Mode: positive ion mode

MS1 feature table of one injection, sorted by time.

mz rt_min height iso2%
816.675 17.39 1.7e1 -
513.528 17.39 1.7e1 -
547.498 17.40 4.1e1 -
357.270 17.40 3.8e1 -
523.502 17.40 3.6e1 -
683.646 17.40 3.1e1 -
539.538 17.40 3.0e1 -
339.346 17.40 2.6e1 -
545.475 17.40 2.5e1 -
751.739 17.40 2.3e1 -
556.480 17.40 1.9e1 -
694.695 17.41 4.5e1 -
506.476 17.41 2.7e1 -
522.499 17.42 4.7e1 -
548.529 17.42 4.7e1 -
659.610 17.42 4.6e1 -
707.685 17.42 3.6e1 -
611.642 17.42 3.3e1 -
443.336 17.42 3.1e1 -
651.561 17.42 3.0e1 -
385.293 17.42 2.9e1 -
731.726 17.42 2.0e1 -
491.436 17.42 1.9e1 -
668.632 17.43 4.9e1 -
670.630 17.43 4.4e1 -
528.429 17.43 2.4e1 -
494.470 17.43 2.1e1 -
515.441 17.43 1.9e1 -
393.314 17.43 1.5e1 -
706.698 17.44 5.2e1 -
665.664 17.44 5.1e1 -
524.523 17.44 5.0e1 -
599.528 17.44 4.4e1 -
553.549 17.44 4.2e1 -
265.972 17.44 2.9e1 -
371.284 17.44 2.9e1 -
514.533 17.44 2.0e1 -
667.605 17.45 4.7e1 -
763.533 17.45 3.2e1 -
774.739 17.45 2.8e1 -
747.705 17.45 2.6e1 -
875.711 17.45 2.0e1 -
763.729 17.45 1.8e1 -
261.136 17.45 1.7e1 -
589.546 17.45 5.3e1 -
537.509 17.45 4.3e1 -
549.523 17.45 3.9e1 -
542.563 17.45 3.8e1 -
655.592 17.45 3.4e1 -
339.353 17.45 3.2e1 -
559.495 17.45 3.2e1 -
541.557 17.45 3.2e1 -
807.601 17.45 2.8e1 -
504.453 17.45 1.3e1 -
753.414 17.46 4.5e1 -
548.521 17.46 4.4e1 -
534.501 17.46 4.2e1 -
537.523 17.46 3.8e1 -
749.713 17.46 2.6e1 -
480.449 17.46 2.0e1 -
440.353 17.46 1.6e1 -
569.488 17.46 1.6e1 -
764.539 17.47 5.1e1 -
732.725 17.47 4.1e1 -
526.539 17.47 4.1e1 -
357.264 17.47 3.6e1 -
512.519 17.47 3.3e1 -
507.463 17.47 2.6e1 -
410.361 17.47 1.6e1 -
705.506 17.47 1.4e1 -
661.645 17.48 5.3e1 -
700.659 17.48 5.2e1 -
724.680 17.48 4.7e1 -
689.667 17.48 4.6e1 -
628.582 17.48 4.5e1 -
510.501 17.48 4.0e1 -
445.323 17.48 3.5e1 -
584.614 17.48 3.5e1 -
691.695 17.48 2.9e1 -
597.629 17.48 2.4e1 -
677.665 17.49 4.5e1 -
647.631 17.49 4.4e1 -
498.506 17.49 2.7e1 -
519.467 17.49 2.1e1 -
479.434 17.49 1.7e1 -
477.423 17.49 1.3e1 -
588.544 17.50 5.3e1 -
607.606 17.50 5.2e1 -
615.568 17.50 4.4e1 -
560.513 17.50 4.2e1 -
685.634 17.50 4.0e1 -
401.294 17.50 3.7e1 -
694.511 17.50 3.1e1 -
413.274 17.50 3.0e1 -
484.491 17.50 2.3e1 -
380.340 17.50 1.4e1 -
712.665 17.50 4.2e1 -
585.535 17.50 3.4e1 -
532.489 17.50 3.0e1 -
341.270 17.50 2.0e1 -
528.548 17.50 1.9e1 -
644.610 17.51 5.3e1 -
551.538 17.51 4.4e1 -
670.624 17.51 4.4e1 -
719.699 17.51 3.4e1 -
744.720 17.51 3.1e1 -
559.507 17.51 2.8e1 -
484.394 17.51 2.3e1 -
493.447 17.51 1.9e1 -
491.431 17.51 1.7e1 -
473.343 17.51 1.5e1 -
663.656 17.52 5.3e1 -
595.605 17.52 5.1e1 -
681.642 17.52 4.7e1 -
665.659 17.52 4.5e1 -
217.109 17.52 3.7e1 -
539.538 17.52 3.5e1 -
557.466 17.52 3.5e1 -
558.503 17.52 3.2e1 -
507.470 17.52 2.5e1 -
527.537 17.52 2.1e1 -
707.729 17.52 1.9e1 -
765.723 17.52 1.8e1 -
875.688 17.52 1.6e1 -
788.760 17.52 1.5e1 -
124.089 17.52 1.3e1 -
684.629 17.53 4.7e1 -
708.689 17.53 4.6e1 -
560.521 17.53 4.3e1 -
443.334 17.53 3.6e1 -
393.312 17.53 2.0e1 -
527.433 17.53 1.4e1 -
710.678 17.54 4.1e1 -
429.321 17.54 3.4e1 -
513.417 17.54 2.3e1 -
495.461 17.54 2.2e1 -
753.713 17.54 2.1e1 -
391.293 17.54 2.0e1 -
513.540 17.54 1.3e1 -
551.527 17.55 3.8e1 -
525.518 17.55 2.7e1 -
506.467 17.55 2.7e1 -
719.558 17.55 2.4e1 -
705.701 17.56 3.0e1 -
399.321 17.56 2.6e1 -
738.717 17.56 2.6e1 -
415.303 17.56 2.0e1 -
591.560 17.56 5.3e1 -
637.644 17.56 5.1e1 -
536.524 17.56 4.9e1 -
655.605 17.56 4.7e1 -
600.542 17.56 3.9e1 -
217.113 17.56 3.1e1 -
112.088 17.56 2.7e1 -
438.393 17.56 1.8e1 -
621.432 17.56 1.5e1 -
673.638 17.57 4.5e1 -
128.146 17.57 3.7e1 -
487.376 17.57 2.6e1 -
765.527 17.57 2.4e1 -
102.092 17.57 2.1e1 -
577.386 17.57 2.1e1 -
459.336 17.57 1.6e1 -
482.832 17.57 1.4e1 -
357.265 17.58 4.6e1 -
696.672 17.58 4.2e1 -
102.130 17.58 3.8e1 -
641.575 17.58 3.2e1 -
625.652 17.58 2.9e1 -
273.172 17.58 2.4e1 -
751.717 17.58 2.4e1 -
385.295 17.59 3.4e1 -
703.685 17.59 3.3e1 -
709.685 17.59 2.8e1 -
585.512 17.59 2.7e1 -
393.304 17.59 1.4e1 -
571.493 17.60 3.4e1 -
385.300 17.60 3.3e1 -
521.480 17.60 2.4e1 -
541.556 17.60 1.8e1 -
598.643 17.60 1.7e1 -
429.330 17.61 3.9e1 -
759.697 17.61 2.8e1 -
781.189 17.61 2.1e1 -
135.010 17.61 1.1e1 -
538.532 17.61 4.9e1 -
639.574 17.61 4.5e1 -
598.558 17.61 3.9e1 -
362.937 17.61 2.8e1 -
533.370 17.61 2.1e1 -
697.656 17.62 4.3e1 -
726.682 17.62 3.8e1 -
567.574 17.62 3.7e1 -
430.918 17.62 3.5e1 -
699.662 17.62 3.1e1 -
362.931 17.62 2.8e1 -
766.741 17.62 2.5e1 -
469.932 17.62 2.4e1 -
401.937 17.62 2.2e1 -
494.467 17.62 2.2e1 -
